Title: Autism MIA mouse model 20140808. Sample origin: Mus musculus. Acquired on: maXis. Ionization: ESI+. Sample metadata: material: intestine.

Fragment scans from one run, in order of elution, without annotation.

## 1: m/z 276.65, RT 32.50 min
46.10 952
85.62 656
103.41 859
138.53 780
141.37 734
142.98 905
149.55 843
162.94 624
165.92 999
166.53 796
170.04 624
177.41 640
180.95 656
191.09 874
195.92 796
212.92 687
214.96 796
218.92 780
230.99 780
231.96 734
232.92 749
234.94 656
234.96 734
235.95 718
253.04 812
253.17 624
267.67 671
268.15 827

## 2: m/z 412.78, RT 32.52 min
53.88 310
119.09 491
184.08 278
258.71 299
260.95 272
270.64 278
275.32 427
277.15 272
281.20 342
312.22 353
313.21 283
316.62 326
321.21 711
337.21 305
339.22 999
340.22 700
344.23 278
356.09 358
365.60 294
380.40 294
391.78 289
392.29 294
392.77 299
401.84 294
402.92 278
404.80 358
410.25 395
412.90 278

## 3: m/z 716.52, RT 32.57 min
45.56 471
109.11 396
126.06 429
137.13 487
184.08 611
195.07 396
201.63 471
213.01 322
215.14 380
237.24 363
237.28 363
253.02 405
265.25 487
305.18 355
312.88 421
313.27 305
376.28 305
415.73 371
436.28 347
496.33 305
500.23 380
518.33 322
532.74 363
575.51 784
585.12 495
626.41 471
668.40 570
716.52 999

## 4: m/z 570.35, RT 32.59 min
95.08 135
104.11 380
131.09 129
146.98 140
149.08 157
184.07 548
242.04 135
247.08 138
264.29 151
325.59 138
334.23 135
348.85 165
361.26 129
399.78 160
416.52 157
458.56 162
464.68 135
485.22 149
499.11 143
506.36 132
517.17 171
522.23 149
556.30 157
562.72 160
568.02 135
568.34 355
570.28 157
570.35 999

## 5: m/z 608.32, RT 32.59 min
48.27 340
84.23 333
145.07 389
152.54 409
169.93 534
278.94 361
313.26 284
330.11 389
333.90 291
433.24 583
473.10 333
492.85 291
496.35 278
496.38 312
497.80 291
519.34 291
536.41 298
543.59 444
544.68 340
544.79 278
545.76 340
549.32 284
572.38 375
585.14 305
586.32 305
608.31 999
608.46 284
608.49 278

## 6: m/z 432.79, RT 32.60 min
84.02 438
95.08 403
129.52 403
157.54 403
163.01 421
166.55 543
184.08 648
187.99 473
240.10 999
257.15 447
267.64 456
267.65 438
267.66 430
268.14 491
276.64 762
292.66 430
304.66 447
311.28 639
313.21 605
321.21 438
331.22 464
339.10 500
370.26 464
378.54 438
385.75 473
405.22 491
405.80 570
410.26 639

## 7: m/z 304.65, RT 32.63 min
65.39 338
76.67 400
77.36 346
92.29 369
136.94 553
138.18 361
141.09 423
144.05 415
157.53 377
173.10 377
181.02 361
212.24 507
213.24 330
214.13 430
226.06 361
227.88 384
237.90 392
240.10 446
241.00 423
259.64 415
269.66 515
275.16 615
290.39 361
294.00 353
295.85 515
296.15 353
304.30 999
304.66 369

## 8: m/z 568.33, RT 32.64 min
55.70 388
104.11 514
133.15 348
146.98 411
169.24 291
184.07 759
280.26 274
315.74 263
367.19 268
385.36 268
402.25 457
403.78 371
421.21 291
421.76 268
425.00 291
426.83 365
441.84 331
478.35 263
480.85 257
485.29 297
507.32 280
509.26 577
537.69 263
537.75 382
549.75 285
561.21 342
568.22 268
568.34 999

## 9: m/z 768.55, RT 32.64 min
54.84 434
133.10 380
184.07 999
184.09 681
203.17 341
211.73 372
216.08 457
283.33 380
313.27 503
339.28 418
341.30 310
342.32 387
344.27 325
453.17 387
517.42 333
567.26 372
581.82 457
625.38 318
625.51 410
626.52 410
627.54 805
628.52 666
629.54 318
642.36 372
664.22 364
764.52 674
764.61 333
768.54 953

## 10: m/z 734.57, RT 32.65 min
86.79 96
90.82 84
135.12 134
146.99 106
157.46 96
176.21 101
177.32 119
183.61 141
184.07 999
185.08 116
269.36 126
276.89 87
279.25 106
297.11 89
421.01 99
518.32 84
569.32 89
576.52 111
591.96 129
599.87 99
639.32 96
712.38 87
715.44 111
731.40 94
731.61 119
732.56 119
732.61 176
734.56 183

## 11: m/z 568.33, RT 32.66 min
74.37 342
77.04 322
80.15 388
109.24 401
111.51 315
123.11 368
124.94 348
146.11 322
146.98 782
158.93 329
161.13 342
184.07 743
232.49 342
240.06 329
243.49 361
260.15 335
272.26 368
321.22 388
363.28 500
364.30 309
367.19 309
383.42 381
409.29 427
427.33 342
457.04 329
492.14 348
509.26 999
568.34 973

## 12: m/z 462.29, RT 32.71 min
105.49 366
245.22 473
263.12 437
266.18 401
295.68 508
299.90 410
321.22 758
337.11 375
339.22 410
339.28 419
357.23 455
377.23 401
382.87 446
388.25 464
390.08 366
390.98 624
397.21 428
412.59 401
412.77 357
412.88 375
420.34 375
420.46 500
421.79 785
428.22 490
442.38 401
444.30 384
449.22 384
462.30 999

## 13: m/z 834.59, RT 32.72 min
125.02 377
145.10 394
184.07 386
204.14 377
215.18 421
333.20 394
385.27 377
398.32 526
437.23 403
495.21 377
516.33 368
597.49 350
643.11 342
649.54 333
650.51 517
651.54 579
651.63 350
652.57 412
665.73 359
667.46 350
669.32 377
688.19 412
716.26 333
761.74 377
813.10 368
832.56 394
834.53 999
834.60 350

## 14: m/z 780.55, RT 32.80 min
54.08 54
74.85 45
80.84 47
84.83 41
103.38 43
103.60 57
125.00 44
146.98 162
159.85 55
163.52 44
168.69 40
183.72 43
184.04 64
184.07 999
184.11 64
191.13 45
221.09 40
237.21 49
292.11 49
367.15 60
417.20 45
439.84 40
457.38 41
599.49 54
600.50 60
715.27 46
760.58 51
780.55 127

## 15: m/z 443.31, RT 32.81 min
102.71 295
180.96 391
215.04 327
241.96 282
242.92 295
265.26 378
280.64 301
312.22 295
315.18 333
319.20 314
321.17 295
322.21 307
331.23 282
339.24 301
342.79 352
346.47 384
395.32 468
395.89 295
396.78 307
397.23 314
399.24 314
401.17 435
401.71 282
409.27 314
410.18 288
412.77 384
424.21 352
443.31 999

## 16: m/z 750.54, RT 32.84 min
96.94 153
98.98 210
99.72 168
184.07 999
189.17 270
201.16 187
303.27 142
361.28 198
364.26 172
385.27 195
385.30 161
385.34 228
386.28 146
397.77 165
421.30 142
443.30 142
555.39 150
570.52 142
580.74 150
594.82 142
679.60 176
682.15 165
699.57 165
703.88 198
709.14 206
747.59 206
748.52 303
750.53 243

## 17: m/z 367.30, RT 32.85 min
113.10 340
133.09 385
142.08 363
161.97 348
184.07 577
199.15 340
213.17 289
242.09 311
254.92 311
257.26 377
262.17 340
264.27 289
297.18 326
300.18 422
307.13 370
307.62 296
313.25 296
315.23 511
316.98 326
324.24 511
324.39 370
327.25 333
332.72 363
333.21 377
342.13 363
357.29 385
359.30 451
367.30 999

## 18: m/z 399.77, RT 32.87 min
129.08 435
149.53 487
157.53 606
171.12 487
184.07 504
198.10 418
215.19 418
225.15 444
225.39 452
262.06 470
273.86 444
291.11 470
293.18 606
296.31 504
309.25 470
311.19 452
319.20 785
321.21 999
321.25 418
337.21 939
339.22 683
357.25 487
358.20 418
367.20 683
367.30 418
367.72 512
379.93 470
399.77 435

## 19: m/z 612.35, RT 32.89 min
104.11 360
137.13 293
274.07 266
299.13 286
339.26 273
339.29 999
340.29 233
340.84 286
353.83 260
370.25 346
470.82 233
476.36 320
479.33 253
489.56 306
496.86 220
498.11 300
505.27 233
516.81 293
543.76 353
558.33 360
559.31 326
584.30 233
587.28 273
609.25 233
609.46 386
610.36 320
610.45 266
612.26 293

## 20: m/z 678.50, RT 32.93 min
114.20 228
167.65 296
184.07 752
186.07 265
261.82 278
271.00 296
295.15 265
468.89 333
482.41 234
498.02 253
500.37 234
534.09 240
537.50 321
560.95 247
565.37 284
585.27 247
586.75 321
598.74 296
604.34 253
605.27 240
610.34 259
625.74 247
635.83 271
658.87 247
668.86 253
675.42 469
676.52 296
678.51 999

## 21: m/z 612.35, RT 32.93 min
92.12 350
184.07 386
199.14 421
220.03 333
240.03 412
256.05 342
262.18 430
265.16 333
274.06 394
339.29 999
339.36 421
367.19 421
392.87 350
412.79 368
416.83 456
425.30 438
436.75 421
477.72 386
480.32 526
481.34 464
488.57 456
497.15 350
517.66 359
558.32 324
593.31 464
599.62 333
609.27 430
609.41 412

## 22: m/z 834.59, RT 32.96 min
86.38 424
135.00 328
146.97 352
155.01 416
167.13 328
184.08 999
290.16 424
398.28 320
401.28 288
407.21 368
439.27 304
563.09 296
571.48 304
650.57 392
651.51 360
663.85 320
750.51 336
771.65 344
785.53 408
788.22 312
788.50 424
791.53 352
797.49 328
808.79 440
830.43 352
830.56 304
831.47 344
834.59 527

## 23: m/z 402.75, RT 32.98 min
99.14 405
108.84 462
114.10 421
160.39 405
161.97 710
163.02 619
179.04 405
212.15 471
237.09 405
245.17 405
248.60 512
268.13 413
268.16 413
293.19 421
313.21 462
323.22 421
339.22 809
343.20 719
343.27 611
349.27 438
349.29 421
355.20 413
367.20 652
367.30 999
379.28 487
379.75 421
384.50 421
385.31 636

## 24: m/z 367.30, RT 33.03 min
67.99 508
76.05 350
105.80 500
110.09 464
136.93 403
151.15 412
152.12 368
183.12 368
184.07 421
194.62 464
201.02 342
207.13 315
214.89 386
255.63 438
264.28 333
288.23 622
298.34 307
304.10 394
306.74 324
314.75 333
323.76 999
326.25 368
334.99 377
350.39 315
360.11 350
367.16 359
367.22 438
367.29 412

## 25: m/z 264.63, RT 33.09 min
53.01 578
97.01 617
118.92 666
124.99 431
133.45 411
134.95 450
136.93 392
151.15 490
154.94 999
157.02 392
157.54 588
161.96 558
162.94 392
172.95 715
176.99 509
180.28 382
180.94 382
192.96 852
210.96 548
212.98 431
221.93 460
228.99 646
231.00 872
246.62 548
246.98 421
249.13 392
257.12 392
262.15 480

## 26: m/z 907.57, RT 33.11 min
155.01 87
173.03 78
184.07 80
216.06 83
261.01 78
282.26 74
311.97 78
313.27 872
314.27 272
315.29 124
393.24 133
436.28 278
437.28 106
454.29 999
455.29 163
455.35 171
456.28 88
473.28 80
595.49 81
601.40 78
649.27 81
782.53 81
806.91 88
875.51 76
894.46 74
907.57 398
907.67 72
907.81 76

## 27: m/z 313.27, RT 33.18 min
104.11 282
112.99 288
118.92 304
120.52 266
124.52 310
129.52 266
136.93 402
138.53 473
153.76 326
154.94 320
158.54 288
183.99 282
184.07 320
192.96 462
228.98 712
230.87 277
255.64 315
256.13 326
264.64 315
267.66 326
268.16 320
268.27 315
272.94 271
276.65 999
277.16 380
297.63 402
311.20 282
313.28 766

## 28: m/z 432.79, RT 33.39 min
61.91 194
121.81 187
129.52 241
145.10 179
145.53 194
148.53 176
157.54 190
166.54 176
177.16 172
240.04 230
248.63 198
267.64 256
267.73 227
268.15 187
276.65 999
277.15 212
277.67 230
285.66 523
295.19 252
299.16 252
311.29 220
311.64 230
315.82 198
380.58 187
404.82 212
409.78 183
431.24 179
432.59 190

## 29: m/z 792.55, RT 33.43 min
109.10 384
120.66 469
127.02 415
146.99 384
184.07 684
264.27 392
283.24 407
341.32 377
375.18 400
412.13 377
459.24 453
496.32 407
515.34 515
518.32 407
519.33 584
625.91 400
650.52 461
651.54 960
652.54 868
719.75 546
744.94 400
773.99 522
774.44 400
782.58 446
788.60 730
789.60 400
789.95 377
792.56 999

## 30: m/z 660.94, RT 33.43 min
69.55 240
76.62 260
89.39 260
91.92 240
184.08 330
255.01 300
304.95 240
338.23 250
381.26 320
438.07 245
449.78 285
459.25 435
493.20 240
495.74 270
504.35 410
508.30 245
515.82 285
518.32 999
518.78 265
520.82 275
528.79 260
541.21 325
618.23 290
628.89 245
657.92 280
658.41 270
659.43 370
660.93 694

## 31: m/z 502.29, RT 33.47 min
104.11 255
109.10 183
120.97 165
131.11 208
138.98 180
164.01 359
184.07 338
185.09 176
279.22 187
284.60 201
327.61 198
339.30 155
340.30 176
372.28 244
399.75 201
412.77 223
427.75 158
449.76 162
459.76 216
463.75 162
465.27 162
480.14 162
485.70 180
486.33 201
487.31 172
493.76 176
499.35 582
502.29 999

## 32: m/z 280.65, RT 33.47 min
110.99 473
112.99 383
120.94 353
123.08 353
124.37 390
125.00 330
136.93 586
137.85 330
138.53 450
148.65 353
156.03 383
157.54 466
162.95 345
180.05 383
181.02 368
186.08 443
208.52 420
219.17 743
238.05 345
240.10 593
245.81 458
254.96 420
256.69 428
259.63 360
260.13 360
278.66 503
278.68 390
280.65 999

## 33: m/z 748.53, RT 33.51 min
180.11 368
184.08 999
321.21 336
355.29 328
364.26 336
365.25 352
365.28 416
385.27 431
404.26 471
459.77 384
482.26 368
544.33 344
545.33 352
547.50 400
571.26 328
608.50 360
609.54 480
612.25 400
613.75 376
620.30 376
671.25 360
673.46 408
703.42 328
744.59 360
745.42 328
745.66 328
746.58 344
748.54 583

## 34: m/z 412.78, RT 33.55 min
163.02 134
210.99 122
231.52 136
250.66 134
276.64 132
284.87 129
285.11 136
319.20 146
321.21 507
322.22 127
323.78 122
337.21 275
339.22 999
339.28 127
339.47 161
340.22 175
342.60 124
343.19 134
347.92 141
357.23 314
367.19 129
367.26 129
368.50 132
390.75 224
396.23 136
401.29 122
410.26 141
412.78 219

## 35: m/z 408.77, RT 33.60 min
105.78 317
120.13 292
125.00 299
154.96 268
162.95 286
163.02 305
171.00 366
181.67 299
235.13 329
255.07 274
268.64 317
273.12 347
280.66 329
287.13 292
309.18 341
311.19 329
318.86 274
321.21 390
326.61 274
327.65 366
339.22 999
342.60 341
343.08 286
343.19 536
344.20 530
345.20 292
386.27 335
396.29 274

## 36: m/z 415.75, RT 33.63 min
96.31 321
125.01 276
139.04 264
154.09 270
159.04 339
162.95 264
163.02 270
167.09 264
181.02 276
201.07 379
233.07 276
244.52 247
259.65 253
266.61 350
304.89 293
311.29 253
321.21 609
321.25 310
339.22 999
341.19 287
342.21 253
357.23 413
367.20 597
374.10 281
384.89 264
385.27 281
392.30 344
412.78 310

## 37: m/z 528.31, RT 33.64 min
52.10 395
120.96 488
121.10 387
146.99 380
166.10 387
173.03 387
184.07 999
185.07 403
185.99 434
197.13 465
240.90 457
299.16 403
313.27 465
319.36 465
339.18 441
342.30 619
387.29 720
408.79 472
416.91 472
419.26 410
420.12 387
421.25 480
477.78 387
482.95 418
504.24 403
526.30 519
528.32 728
528.48 403

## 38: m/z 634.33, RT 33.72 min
62.25 270
109.10 270
120.09 253
120.94 270
146.07 270
177.10 292
178.12 281
184.07 326
198.07 286
206.02 270
260.03 314
264.28 253
381.16 326
449.76 382
455.59 314
459.26 724
460.26 275
466.78 309
481.26 258
544.32 314
544.39 342
560.31 275
560.79 270
561.34 337
631.40 382
631.45 264
632.45 370
634.32 999

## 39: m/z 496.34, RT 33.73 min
47.71 185
104.11 377
112.99 159
125.00 163
126.03 159
156.40 155
165.03 155
166.07 163
167.06 211
173.02 174
182.72 152
184.07 843
185.07 385
200.62 181
239.10 211
240.12 200
247.07 207
271.07 159
281.16 163
315.89 170
343.18 159
382.53 170
394.60 222
400.26 163
464.29 344
494.32 163
496.34 999
496.60 163

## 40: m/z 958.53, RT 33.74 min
58.50 91
99.66 117
105.11 119
135.44 152
146.98 114
158.07 91
184.03 117
184.07 109
280.57 99
291.97 104
339.29 294
339.32 175
361.28 94
463.20 124
473.06 96
480.31 223
485.26 340
485.36 101
504.35 132
543.83 145
544.34 999
544.47 96
545.34 294
546.34 190
547.35 112
743.11 101
808.56 112
955.63 107

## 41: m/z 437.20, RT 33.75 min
98.98 275
101.25 314
125.00 282
133.99 346
154.94 256
184.07 538
235.01 263
264.96 275
280.65 301
280.73 327
284.06 295
295.09 288
316.11 365
322.92 269
332.94 275
373.23 269
374.24 275
381.71 301
388.63 307
390.18 327
404.76 340
415.31 352
419.24 397
434.76 403
435.32 301
436.92 295
437.19 999
437.30 333

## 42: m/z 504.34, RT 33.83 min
104.11 403
131.08 440
148.12 412
158.25 467
160.12 440
163.14 449
164.00 467
197.43 440
217.19 412
280.66 550
289.02 486
289.67 403
290.09 578
339.30 532
342.86 403
358.72 559
363.31 706
381.29 403
394.30 440
425.75 412
454.81 422
458.74 431
459.24 412
465.30 504
466.28 431
466.31 403
502.29 999
504.34 926

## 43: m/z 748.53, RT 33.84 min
125.00 441
129.05 263
133.10 258
148.12 206
159.12 197
184.07 999
184.11 235
185.08 211
201.79 220
245.17 305
279.26 239
325.27 197
385.26 230
456.67 272
464.00 244
476.06 211
484.32 202
486.26 202
513.29 277
541.82 220
544.34 450
551.93 216
643.94 216
650.72 249
684.30 235
719.72 239
747.01 263
748.53 483

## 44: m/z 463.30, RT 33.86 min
126.03 409
150.09 381
151.11 445
157.32 590
159.12 345
321.21 708
339.23 627
340.22 463
353.13 381
366.70 345
367.96 372
383.38 463
389.83 381
402.16 409
411.75 345
412.77 500
413.27 999
415.31 363
420.81 545
426.09 445
431.32 363
433.24 463
441.77 463
442.34 418
443.75 472
450.23 354
460.24 436
463.30 772

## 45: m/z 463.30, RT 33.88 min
81.68 442
104.11 450
135.00 360
136.93 360
157.54 336
163.11 328
235.14 360
264.26 360
265.07 385
268.14 401
278.58 500
315.90 401
321.22 344
325.28 336
354.05 385
367.21 434
389.15 442
398.79 426
413.30 393
414.23 450
421.23 360
421.81 369
423.32 344
441.32 606
442.35 344
450.31 336
454.23 377
463.32 999

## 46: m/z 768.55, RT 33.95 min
109.10 249
145.10 345
146.98 228
147.01 304
147.12 304
163.14 243
184.07 320
184.10 264
199.08 249
200.16 304
284.77 294
293.20 249
341.31 558
342.31 304
480.31 309
510.51 259
584.06 264
624.51 614
625.51 553
627.54 928
628.53 548
628.54 776
754.55 243
764.51 360
765.52 340
766.55 274
768.45 279
768.55 999

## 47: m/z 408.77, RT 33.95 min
125.00 474
166.05 494
184.05 536
225.11 536
252.15 525
303.19 484
313.21 587
319.18 958
319.89 515
321.21 752
323.21 608
329.19 834
336.42 484
337.21 566
338.20 536
341.27 484
343.19 999
345.28 474
355.22 690
357.23 484
359.72 577
376.06 474
385.77 515
386.77 525
395.79 598
398.34 484
401.28 536
406.27 525

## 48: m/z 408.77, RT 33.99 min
100.87 252
141.03 247
160.97 242
174.99 311
184.08 236
211.09 236
218.20 247
233.44 263
234.06 274
251.62 285
253.96 247
282.64 365
290.14 290
297.25 333
309.28 338
311.20 263
337.20 500
339.22 623
343.19 999
346.65 231
348.19 274
359.06 247
359.27 236
361.20 451
377.91 242
389.77 306
402.97 290
403.76 285

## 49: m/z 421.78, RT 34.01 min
116.05 532
123.41 412
129.52 504
142.98 412
170.05 458
219.99 394
222.90 394
254.09 513
268.67 394
289.63 431
290.16 578
293.17 422
308.90 422
321.21 697
324.25 394
329.90 431
330.20 586
339.22 871
340.24 477
342.09 412
342.87 541
357.23 431
360.27 467
365.77 513
369.21 394
399.77 999
400.78 394
419.19 467

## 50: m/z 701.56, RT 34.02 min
47.96 242
52.83 216
62.82 242
97.31 273
109.10 216
111.11 210
124.56 268
155.72 273
177.75 216
184.07 999
185.08 447
220.63 252
256.46 231
283.29 326
311.25 279
341.29 273
463.26 242
464.19 231
472.79 216
487.08 305
547.86 300
652.91 273
685.44 342
698.49 321
699.53 216
701.55 310
701.57 300
701.95 231

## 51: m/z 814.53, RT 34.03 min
72.94 206
90.23 159
111.12 195
119.09 185
130.08 214
153.44 177
163.14 159
164.01 264
184.07 999
185.07 152
330.28 199
457.21 188
530.28 156
613.32 159
623.48 174
627.54 326
640.31 203
655.61 206
674.53 188
689.68 156
704.76 214
756.59 177
810.60 373
811.60 402
812.51 185
812.61 463
814.51 290
814.74 170
